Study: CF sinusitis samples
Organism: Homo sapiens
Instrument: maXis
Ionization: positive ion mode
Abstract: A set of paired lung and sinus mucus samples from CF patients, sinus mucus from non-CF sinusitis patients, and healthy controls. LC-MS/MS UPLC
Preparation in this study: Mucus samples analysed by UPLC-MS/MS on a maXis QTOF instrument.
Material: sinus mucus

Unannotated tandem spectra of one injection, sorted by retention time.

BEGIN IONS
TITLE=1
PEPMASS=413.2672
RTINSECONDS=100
195.906 416
220.907 409
223.932 500
231.215 389
232.953 375
242.920 381
256.859 520
256.881 368
274.035 423
280.908 444
285.170 409
288.892 500
292.906 624
293.907 389
303.205 444
309.881 465
312.307 402
316.850 666
318.880 472
319.943 479
331.211 451
331.878 375
332.866 611
334.864 999
336.888 437
338.863 486
339.880 375
352.876 638
352.944 389
354.893 437
360.246 437
361.377 375
368.885 534
369.883 402
370.887 513
401.056 389
END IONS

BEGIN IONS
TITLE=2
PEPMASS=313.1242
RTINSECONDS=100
91.057 218
117.063 211
119.050 358
120.054 208
134.942 347
136.078 999
149.063 233
156.121 247
180.911 218
186.924 229
198.928 261
206.903 208
210.942 215
212.923 294
212.976 208
224.917 319
227.888 369
241.096 240
242.910 226
246.869 222
247.918 226
258.905 229
260.918 505
261.878 229
261.921 251
263.905 279
269.921 466
271.892 272
271.925 276
272.903 229
276.909 333
278.903 398
278.947 301
294.914 412
296.912 362
300.905 315
END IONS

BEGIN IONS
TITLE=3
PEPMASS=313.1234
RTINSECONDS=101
110.072 390
117.998 360
119.049 999
136.076 798
138.067 372
147.053 431
150.061 461
182.085 449
192.917 343
200.949 426
213.037 396
215.890 431
223.947 497
226.893 396
227.890 561
228.909 367
229.159 414
232.934 349
242.926 431
243.923 443
246.898 337
258.900 556
259.924 384
263.913 349
269.916 591
270.882 384
272.887 709
276.909 532
278.908 650
278.953 396
288.915 384
290.900 502
291.904 390
294.920 532
296.925 538
298.896 396
END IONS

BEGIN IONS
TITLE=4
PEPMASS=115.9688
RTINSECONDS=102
97.989 999
END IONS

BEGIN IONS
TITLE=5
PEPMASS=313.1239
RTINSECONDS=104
91.057 450
119.048 405
123.044 411
136.078 679
137.077 771
147.026 470
157.109 424
177.056 379
181.069 470
182.083 379
186.098 424
186.908 398
188.932 470
194.912 385
200.901 444
203.117 392
203.919 392
222.947 392
224.908 379
232.946 470
233.983 509
236.894 477
237.881 999
239.930 450
247.902 385
248.943 398
258.895 568
260.929 568
263.911 607
268.940 438
269.913 379
276.904 816
277.900 405
278.908 731
282.919 392
294.922 620
END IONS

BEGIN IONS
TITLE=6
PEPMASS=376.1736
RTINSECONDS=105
132.103 742
132.986 477
164.042 477
181.056 513
184.113 486
199.069 804
200.047 504
237.059 530
243.929 548
245.090 521
252.922 566
256.116 495
258.882 999
262.136 504
272.890 557
273.051 672
273.867 495
276.892 495
280.908 495
285.869 530
297.892 530
299.908 495
300.974 548
301.896 548
311.909 548
329.894 548
330.936 495
331.389 521
335.375 548
336.871 804
337.196 495
338.891 495
350.868 583
355.191 583
358.884 513
370.812 495
END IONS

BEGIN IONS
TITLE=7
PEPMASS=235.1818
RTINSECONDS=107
96.930 164
99.986 154
103.054 189
107.052 139
110.038 199
110.120 151
112.007 154
116.935 240
121.081 164
122.952 173
125.973 192
128.917 205
155.919 391
158.976 170
164.922 158
164.971 208
166.968 186
168.905 158
168.929 161
178.920 158
182.914 300
182.981 148
183.913 145
186.938 176
190.924 158
198.924 195
198.990 252
200.881 195
200.925 999
201.929 359
209.937 217
215.954 154
216.924 208
216.947 148
218.939 315
222.941 325
END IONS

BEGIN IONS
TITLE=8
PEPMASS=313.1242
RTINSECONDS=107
91.049 343
125.068 313
136.075 303
144.045 313
156.893 552
166.082 303
176.075 298
176.897 308
185.911 328
196.926 378
198.979 318
204.909 338
209.911 348
214.929 283
224.889 333
228.898 586
228.930 373
232.936 288
245.899 313
247.886 378
250.944 313
254.882 343
258.897 716
260.877 328
261.913 656
263.976 288
264.921 308
271.915 293
273.918 353
274.903 313
276.911 999
279.951 527
290.895 601
291.924 378
294.924 452
296.921 646
END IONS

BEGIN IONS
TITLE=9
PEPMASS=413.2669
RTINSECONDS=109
109.103 386
119.051 373
129.104 360
156.088 354
168.073 379
197.105 386
253.004 443
271.869 367
277.870 360
278.907 411
291.863 354
292.899 607
302.900 613
310.923 398
311.846 443
314.101 544
314.858 487
316.857 480
317.885 436
320.370 455
325.312 379
329.879 379
330.339 443
334.862 569
335.884 519
337.349 493
339.033 455
352.885 550
357.874 999
368.287 379
368.849 417
368.883 392
370.880 582
374.855 367
410.014 386
411.353 373
END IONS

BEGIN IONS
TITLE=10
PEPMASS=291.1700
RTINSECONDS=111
116.000 406
119.005 406
128.109 393
129.106 760
130.099 387
136.015 432
136.077 393
143.118 999
173.011 367
180.914 419
183.110 419
183.954 374
188.110 393
193.058 406
194.909 599
195.121 374
203.918 393
204.941 400
205.899 541
214.920 445
215.953 406
217.035 400
222.937 574
225.863 451
227.977 406
231.158 380
231.939 380
236.061 438
245.893 586
254.920 741
255.912 412
260.915 425
261.119 374
261.915 464
269.923 503
273.888 586
END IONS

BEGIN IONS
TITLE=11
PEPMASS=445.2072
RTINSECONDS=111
133.061 999
187.118 399
226.959 318
229.117 323
250.028 318
253.914 375
258.139 306
302.173 306
309.205 306
311.196 318
312.880 370
315.823 421
320.374 341
328.883 375
330.925 404
333.395 375
339.876 456
342.048 473
345.121 352
345.857 456
347.095 375
347.165 381
355.337 323
355.881 312
367.371 329
375.896 312
389.813 318
393.141 370
397.319 318
405.168 352
419.846 399
430.663 370
434.855 323
442.158 323
442.685 375
443.683 312
END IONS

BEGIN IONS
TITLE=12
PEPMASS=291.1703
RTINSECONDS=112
95.089 148
101.953 148
129.102 999
130.091 138
131.105 150
134.941 260
140.918 169
143.120 381
143.987 181
147.111 253
168.947 184
170.957 153
172.107 143
182.930 172
185.911 315
194.915 229
196.898 157
196.979 155
197.943 143
200.952 169
202.950 179
212.139 212
215.890 336
215.919 155
230.930 255
233.932 145
237.902 160
242.979 191
243.907 155
250.044 179
254.171 176
260.916 145
262.133 153
268.904 143
269.923 305
273.891 231
END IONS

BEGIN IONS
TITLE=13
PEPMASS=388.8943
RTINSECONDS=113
129.066 550
149.025 999
197.936 465
214.113 527
215.954 449
233.968 449
239.000 457
243.144 480
268.062 472
269.126 550
269.918 527
271.029 488
271.921 457
280.144 496
281.889 457
295.891 550
298.906 511
299.901 519
300.912 558
303.378 503
308.914 829
313.211 496
316.177 480
323.863 449
329.894 449
330.384 519
334.866 472
335.061 534
336.883 488
340.133 457
348.973 496
349.866 527
362.380 635
362.876 457
369.361 488
372.892 449
END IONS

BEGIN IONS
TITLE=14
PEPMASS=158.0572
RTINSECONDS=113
88.951 354
97.957 286
98.962 272
104.946 295
106.965 999
115.971 813
115.998 54
116.932 745
120.941 254
121.901 95
124.975 490
128.942 300
129.061 200
133.908 127
133.982 604
134.030 145
134.943 363
134.977 232
135.947 209
137.115 232
137.950 291
138.126 77
138.953 277
142.986 86
150.906 118
151.915 268
152.956 186
END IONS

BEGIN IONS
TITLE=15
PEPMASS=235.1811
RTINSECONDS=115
95.085 272
97.992 277
106.980 330
114.986 225
116.932 377
132.906 303
140.005 225
140.916 356
143.985 314
144.054 314
152.949 335
160.914 324
162.912 309
165.032 261
165.949 324
166.907 288
168.925 377
170.050 324
173.932 272
175.948 251
178.920 246
179.930 267
183.916 377
183.946 246
192.956 335
200.925 999
203.031 309
203.929 267
207.940 267
209.964 559
210.944 298
212.917 345
216.949 387
218.939 968
224.940 314
231.951 303
END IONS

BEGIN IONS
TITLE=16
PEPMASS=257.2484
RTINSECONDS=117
104.948 434
115.966 440
117.065 440
123.053 379
124.977 428
133.980 416
142.991 416
154.952 335
165.012 360
165.906 341
168.908 416
168.954 372
170.066 366
172.060 403
172.964 465
182.042 366
183.912 385
184.886 422
186.918 329
194.912 546
195.931 707
197.164 348
200.926 757
200.949 447
204.972 379
212.924 391
213.874 335
216.927 385
218.937 577
230.928 403
233.104 341
236.947 999
237.950 682
239.988 391
241.007 391
252.952 689
END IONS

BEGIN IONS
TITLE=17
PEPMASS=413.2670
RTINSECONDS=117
222.912 232
250.951 228
291.343 257
294.846 325
301.143 232
301.973 287
309.927 303
312.845 333
319.171 232
324.354 266
325.211 270
329.392 257
329.869 249
330.190 257
331.399 266
332.864 261
333.995 236
334.410 282
334.868 405
350.879 392
352.874 932
356.878 274
357.998 308
360.016 266
366.878 291
368.257 266
368.871 367
368.896 653
370.886 999
372.883 333
377.375 266
388.890 278
397.208 236
406.929 261
409.353 299
413.268 358
END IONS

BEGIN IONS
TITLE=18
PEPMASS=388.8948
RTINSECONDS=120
101.946 491
149.023 680
160.079 465
168.067 612
205.968 594
216.882 474
228.900 560
249.748 577
254.869 500
255.884 465
258.882 456
262.877 586
269.923 568
270.037 586
282.892 870
294.903 525
299.901 637
300.901 491
303.926 525
307.863 508
308.916 784
313.205 577
321.383 517
325.351 594
326.929 534
330.219 491
330.918 500
334.876 715
335.083 689
340.955 723
341.386 474
354.883 999
359.231 482
370.886 740
371.998 586
380.362 517
END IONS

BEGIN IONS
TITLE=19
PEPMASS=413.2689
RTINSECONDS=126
173.911 310
212.915 396
220.050 304
228.969 304
256.878 321
258.868 362
274.882 339
281.896 396
284.894 425
292.353 436
295.882 316
297.898 339
300.912 368
302.011 321
310.913 879
316.032 471
316.857 368
318.837 344
320.862 373
320.915 356
330.849 373
330.907 344
332.862 425
334.862 299
345.809 321
346.902 310
350.871 385
351.383 390
352.876 591
357.362 310
358.870 316
366.895 362
368.916 327
370.891 999
380.844 396
393.223 310
END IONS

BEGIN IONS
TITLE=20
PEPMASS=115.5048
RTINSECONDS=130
111.961 999
113.968 692
END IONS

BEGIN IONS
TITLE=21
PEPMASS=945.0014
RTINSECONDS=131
94.017 97
384.203 135
575.236 110
715.697 158
766.774 210
773.185 152
788.674 139
790.648 93
799.644 113
805.638 113
812.629 184
815.065 184
825.279 113
843.791 106
851.021 142
928.704 84
945.003 999
END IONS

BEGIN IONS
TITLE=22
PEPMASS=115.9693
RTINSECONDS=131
63.716 95
97.959 999
106.962 888
END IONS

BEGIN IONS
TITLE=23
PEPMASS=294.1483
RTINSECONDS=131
120.082 999
121.910 253
122.086 253
132.077 244
134.942 378
139.089 304
140.918 354
142.121 281
149.058 267
152.953 244
158.927 262
166.087 318
170.965 553
183.943 249
186.936 331
194.998 258
203.916 295
215.890 309
216.932 281
221.922 309
224.901 313
224.934 276
225.888 295
230.927 267
231.007 267
234.895 276
234.946 285
239.932 272
243.878 331
250.954 272
251.907 262
261.914 331
262.916 331
263.904 262
267.001 290
283.908 313
END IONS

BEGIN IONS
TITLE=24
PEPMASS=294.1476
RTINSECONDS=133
97.993 200
107.964 323
110.071 211
113.059 223
118.002 211
120.080 999
129.068 246
131.047 261
134.941 392
136.073 261
142.917 230
149.073 280
152.045 200
162.032 204
172.972 207
177.098 365
185.970 242
190.045 223
196.918 234
208.874 227
209.001 200
214.938 227
216.253 269
226.030 234
234.986 265
236.929 223
243.910 277
251.906 465
252.928 200
260.906 200
260.914 384
267.916 258
268.911 234
269.920 427
272.887 234
278.908 388
END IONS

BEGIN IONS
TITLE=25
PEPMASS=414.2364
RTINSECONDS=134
129.066 380
152.074 188
162.915 217
169.133 214
170.139 232
189.023 243
197.091 210
215.141 999
216.151 188
221.931 257
225.149 185
242.034 214
246.897 224
251.917 181
256.059 250
266.900 206
269.920 199
281.822 195
288.889 250
292.912 195
300.905 293
314.237 214
316.854 221
317.917 203
318.886 243
323.233 253
333.875 228
334.855 221
342.885 239
350.880 387
356.934 195
359.823 199
366.887 300
368.887 228
370.888 185
389.283 188
END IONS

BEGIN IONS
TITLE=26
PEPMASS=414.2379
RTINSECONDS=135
133.980 239
160.985 212
200.098 216
201.124 232
209.044 229
215.138 999
216.138 212
217.149 219
227.052 256
230.928 193
274.893 232
284.886 193
288.902 232
292.915 272
299.908 193
301.917 272
302.897 322
312.894 206
316.853 189
318.911 189
320.900 212
321.836 262
325.876 196
335.863 189
337.865 219
338.881 196
338.907 189
340.350 246
340.871 226
348.877 219
351.883 256
353.884 189
364.866 202
370.886 242
371.925 226
390.820 196
END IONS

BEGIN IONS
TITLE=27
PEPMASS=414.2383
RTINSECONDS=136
115.089 211
129.067 293
155.088 181
156.960 185
157.065 181
209.027 191
215.141 999
216.148 250
227.115 185
234.142 185
256.119 181
256.877 204
261.946 181
274.898 181
283.846 191
284.857 274
297.727 218
302.886 185
304.808 198
307.873 188
310.906 336
311.200 204
312.912 195
316.853 188
321.397 264
323.334 231
329.872 195
334.869 270
337.902 274
338.903 300
346.372 185
352.875 264
369.901 198
370.885 297
370.920 195
386.907 198
END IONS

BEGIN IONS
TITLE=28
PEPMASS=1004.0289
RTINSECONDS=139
723.705 160
765.281 42
807.435 253
811.625 291
816.651 148
827.241 84
856.668 143
885.620 143
893.039 160
911.006 177
920.516 223
928.037 110
943.999 999
944.815 350
945.004 578
945.984 240
946.137 105
948.146 101
948.728 89
949.574 38
END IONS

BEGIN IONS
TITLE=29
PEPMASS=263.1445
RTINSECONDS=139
98.988 270
102.970 249
103.052 413
104.056 228
106.980 211
107.964 350
112.089 253
117.967 266
120.080 999
133.915 282
135.959 308
137.007 236
141.993 211
152.924 245
165.009 249
180.029 236
200.932 223
200.960 287
203.914 240
214.917 219
214.936 291
216.926 219
216.942 266
221.926 573
225.938 219
226.908 261
230.937 253
234.932 308
236.949 261
237.893 223
246.925 261
248.937 443
252.903 249
252.965 245
254.965 236
255.947 236
END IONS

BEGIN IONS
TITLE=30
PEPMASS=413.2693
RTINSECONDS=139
129.068 298
169.138 326
169.996 370
216.144 342
234.904 304
254.952 497
269.923 364
274.919 298
292.867 326
292.912 469
294.896 447
295.136 409
298.906 337
302.888 502
304.846 397
310.913 536
315.841 359
316.850 999
320.893 392
329.855 326
332.855 508
333.359 386
333.860 397
334.863 872
337.002 381
340.890 326
342.247 392
354.872 359
356.313 326
363.874 320
368.896 320
370.887 458
382.356 320
388.890 304
396.855 386
410.776 348
END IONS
